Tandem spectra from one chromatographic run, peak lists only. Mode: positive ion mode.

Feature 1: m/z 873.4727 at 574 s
pic 104.105 / 6; pic 184.074 / 100; pic 266.009 / 6; pic 266.995 / 6; pic 268.005 / 25; pic 282.007 / 7
pic 284.000 / 39; pic 322.011 / 8; pic 478.327 / 9; pic 577.509 / 6

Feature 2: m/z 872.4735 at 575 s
pic 184.072 / 100; pic 268.005 / 23; pic 269.994 / 7; pic 283.998 / 25; pic 478.309 / 7; pic 478.358 / 9
pic 575.518 / 9; pic 576.516 / 7; pic 577.526 / 9; pic 733.387 / 7

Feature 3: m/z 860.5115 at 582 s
pic 177.165 / 9; pic 184.072 / 100; pic 185.078 / 21; pic 207.999 / 16; pic 268.004 / 29; pic 283.998 / 43
pic 305.978 / 11; pic 306.985 / 12; pic 577.515 / 23; pic 797.515 / 10

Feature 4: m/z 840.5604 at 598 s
pic 107.058 / 4; pic 184.073 / 100; pic 185.074 / 23; pic 186.076 / 8; pic 251.135 / 5; pic 651.521 / 6
pic 654.544 / 4; pic 655.489 / 6; pic 779.485 / 4; pic 838.555 / 6

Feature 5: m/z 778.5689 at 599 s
pic 133.098 / 11; pic 146.980 / 13; pic 184.037 / 11; pic 184.074 / 100; pic 383.331 / 12; pic 483.362 / 8
pic 575.501 / 10; pic 597.501 / 10; pic 637.549 / 13; pic 640.583 / 9

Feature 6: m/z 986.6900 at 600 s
pic 125.095 / 12; pic 184.069 / 12; pic 227.129 / 9; pic 275.201 / 15; pic 277.216 / 9; pic 293.210 / 100
pic 294.211 / 32; pic 503.323 / 8; pic 659.445 / 29; pic 660.439 / 12

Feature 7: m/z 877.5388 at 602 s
pic 81.069 / 11; pic 184.072 / 34; pic 268.008 / 71; pic 283.998 / 100; pic 285.000 / 14; pic 322.010 / 10
pic 562.255 / 10; pic 577.520 / 32; pic 578.254 / 19; pic 586.259 / 13

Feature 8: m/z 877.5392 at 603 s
pic 104.112 / 13; pic 184.073 / 62; pic 265.985 / 12; pic 268.002 / 75; pic 284.000 / 100; pic 284.999 / 28
pic 305.979 / 22; pic 322.017 / 19; pic 577.522 / 25; pic 578.542 / 10

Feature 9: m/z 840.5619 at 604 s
pic 96.082 / 5; pic 107.046 / 6; pic 184.073 / 100; pic 185.076 / 22; pic 186.076 / 11; pic 271.010 / 7
pic 277.212 / 6; pic 652.527 / 6; pic 836.608 / 5; pic 838.569 / 9

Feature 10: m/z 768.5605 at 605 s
pic 184.042 / 13; pic 184.071 / 100; pic 185.076 / 8; pic 197.010 / 7; pic 339.295 / 8; pic 367.330 / 7
pic 370.351 / 9; pic 383.329 / 15; pic 625.507 / 13; pic 768.552 / 9

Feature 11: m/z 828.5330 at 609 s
pic 135.117 / 9; pic 161.131 / 5; pic 184.074 / 100; pic 185.074 / 7; pic 198.088 / 5; pic 293.204 / 7
pic 369.361 / 10; pic 683.535 / 7; pic 826.619 / 8; pic 828.526 / 13

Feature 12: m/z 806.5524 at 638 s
pic 125.001 / 5; pic 146.980 / 8; pic 147.984 / 5; pic 184.073 / 100; pic 369.343 / 10; pic 377.168 / 5
pic 409.089 / 5; pic 625.521 / 10; pic 749.502 / 6; pic 751.522 / 7

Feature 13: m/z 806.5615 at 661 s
pic 146.982 / 36; pic 184.074 / 100; pic 215.177 / 7; pic 293.215 / 12; pic 437.185 / 7; pic 533.348 / 7
pic 603.523 / 9; pic 623.504 / 10; pic 625.520 / 10; pic 749.530 / 9

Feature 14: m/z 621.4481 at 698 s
pic 109.096 / 22; pic 124.090 / 23; pic 203.178 / 21; pic 253.104 / 100; pic 269.933 / 21; pic 475.973 / 22
pic 477.975 / 24; pic 540.000 / 67; pic 565.414 / 28; pic 621.446 / 31

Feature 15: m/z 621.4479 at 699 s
pic 253.105 / 100; pic 255.075 / 32; pic 309.958 / 41; pic 331.948 / 38; pic 353.047 / 27; pic 393.981 / 29
pic 475.991 / 31; pic 478.964 / 36; pic 540.004 / 58; pic 621.440 / 39

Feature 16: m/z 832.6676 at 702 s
pic 86.098 / 8; pic 123.118 / 5; pic 146.982 / 7; pic 164.921 / 5; pic 184.074 / 100; pic 185.076 / 11
pic 649.515 / 5; pic 773.523 / 7; pic 774.539 / 5; pic 832.665 / 19

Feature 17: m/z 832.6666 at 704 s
pic 146.978 / 7; pic 184.071 / 100; pic 715.505 / 13; pic 716.525 / 12; pic 717.550 / 7; pic 773.509 / 7
pic 774.525 / 14; pic 775.498 / 8; pic 775.550 / 12; pic 832.673 / 21

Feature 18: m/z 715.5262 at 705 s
pic 145.101 / 2; pic 333.200 / 37; pic 334.203 / 8; pic 335.217 / 5; pic 336.219 / 2; pic 369.355 / 2
pic 383.316 / 2; pic 405.314 / 5; pic 406.321 / 2; pic 715.524 / 100

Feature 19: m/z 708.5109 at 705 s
pic 495.259 / 41; pic 496.271 / 15; pic 497.271 / 9; pic 551.327 / 100; pic 552.331 / 41; pic 607.389 / 77
pic 608.393 / 31; pic 609.393 / 15; pic 663.452 / 57; pic 664.458 / 28

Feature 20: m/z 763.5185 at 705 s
pic 101.071 / 56; pic 102.126 / 4; pic 184.073 / 100; pic 185.081 / 10; pic 186.085 / 5

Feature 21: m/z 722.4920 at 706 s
pic 439.204 / 8; pic 495.266 / 66; pic 496.270 / 11; pic 551.327 / 100; pic 552.332 / 34; pic 607.391 / 75
pic 608.395 / 39; pic 663.454 / 43; pic 664.459 / 31; pic 685.434 / 35

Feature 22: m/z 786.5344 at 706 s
pic 123.090 / 16; pic 124.087 / 100; pic 146.982 / 8; pic 184.073 / 97; pic 551.326 / 23; pic 552.325 / 9
pic 607.385 / 22; pic 608.396 / 8; pic 663.454 / 18; pic 664.466 / 10

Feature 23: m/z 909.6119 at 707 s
pic 124.087 / 56; pic 125.086 / 8; pic 206.141 / 6; pic 207.142 / 6; pic 216.919 / 11; pic 247.120 / 10
pic 247.167 / 100; pic 248.172 / 10; pic 685.445 / 7; pic 715.527 / 7

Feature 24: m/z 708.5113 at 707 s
pic 495.267 / 35; pic 496.266 / 14; pic 551.327 / 100; pic 552.329 / 30; pic 607.390 / 89; pic 608.391 / 27
pic 609.402 / 10; pic 663.449 / 55; pic 664.463 / 33; pic 708.509 / 7

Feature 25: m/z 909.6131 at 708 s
pic 124.086 / 51; pic 125.089 / 5; pic 191.024 / 5; pic 245.100 / 4; pic 247.167 / 100; pic 248.169 / 33
pic 249.167 / 6; pic 685.426 / 6; pic 784.991 / 4; pic 808.670 / 4

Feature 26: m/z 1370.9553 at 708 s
pic 445.112 / 5; pic 663.461 / 18; pic 664.413 / 5; pic 664.450 / 5; pic 665.428 / 5; pic 708.511 / 100
pic 709.514 / 58; pic 710.514 / 7; pic 711.563 / 7

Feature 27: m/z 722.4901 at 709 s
pic 439.203 / 11; pic 495.264 / 81; pic 496.268 / 17; pic 551.327 / 100; pic 552.329 / 32; pic 607.390 / 97
pic 608.392 / 38; pic 663.450 / 68; pic 664.456 / 36; pic 685.432 / 46

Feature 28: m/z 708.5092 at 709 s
pic 495.264 / 54; pic 496.266 / 30; pic 551.328 / 95; pic 552.334 / 37; pic 607.391 / 100; pic 608.391 / 47
pic 609.396 / 10; pic 663.453 / 70; pic 664.454 / 36; pic 665.457 / 10

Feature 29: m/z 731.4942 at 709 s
pic 125.006 / 5; pic 161.132 / 4; pic 184.073 / 100; pic 293.208 / 4; pic 686.436 / 14; pic 687.367 / 5
pic 687.437 / 20; pic 688.456 / 4

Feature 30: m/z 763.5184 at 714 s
pic 101.068 / 20; pic 146.980 / 4; pic 184.073 / 100; pic 185.078 / 12; pic 331.186 / 4; pic 336.223 / 7
pic 391.217 / 6; pic 703.527 / 4; pic 704.577 / 10

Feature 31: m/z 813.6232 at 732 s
pic 146.979 / 17; pic 184.038 / 6; pic 184.073 / 100; pic 255.072 / 6; pic 754.467 / 6; pic 755.510 / 10
pic 756.526 / 6; pic 757.527 / 6; pic 810.676 / 9; pic 813.621 / 12

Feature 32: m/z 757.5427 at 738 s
pic 146.982 / 24; pic 184.073 / 100; pic 185.073 / 4; pic 369.354 / 7; pic 389.192 / 33; pic 390.195 / 8
pic 391.202 / 13; pic 573.466 / 6; pic 573.509 / 5; pic 703.572 / 8

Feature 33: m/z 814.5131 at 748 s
pic 82.944 / 6; pic 138.908 / 7; pic 146.973 / 7; pic 184.071 / 100; pic 442.235 / 6; pic 697.483 / 5
pic 753.465 / 7; pic 756.552 / 10; pic 757.541 / 12; pic 759.561 / 10

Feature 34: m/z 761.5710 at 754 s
pic 184.073 / 100; pic 185.075 / 9; pic 392.227 / 5; pic 703.548 / 7; pic 757.531 / 4; pic 759.552 / 11
pic 761.565 / 9

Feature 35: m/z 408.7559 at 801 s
pic 124.999 / 52; pic 163.011 / 49; pic 174.989 / 39; pic 184.074 / 100; pic 185.006 / 38; pic 189.001 / 65
pic 191.007 / 34; pic 335.174 / 67; pic 337.182 / 47; pic 355.192 / 40

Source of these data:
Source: Mus musculus
MS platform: maXis
Preparation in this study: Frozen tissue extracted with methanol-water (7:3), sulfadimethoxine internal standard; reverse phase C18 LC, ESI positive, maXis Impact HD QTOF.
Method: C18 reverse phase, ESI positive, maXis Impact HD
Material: blood
Extract: methanol-water (7:3)
Health: healthy
Background: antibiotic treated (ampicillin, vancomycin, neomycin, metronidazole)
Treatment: gavage of Glycocholic acid
Dataset: Antibiotic Mice All Tissue
Tags: Antibiotics, Bile Acids, Mice tissue
Accession: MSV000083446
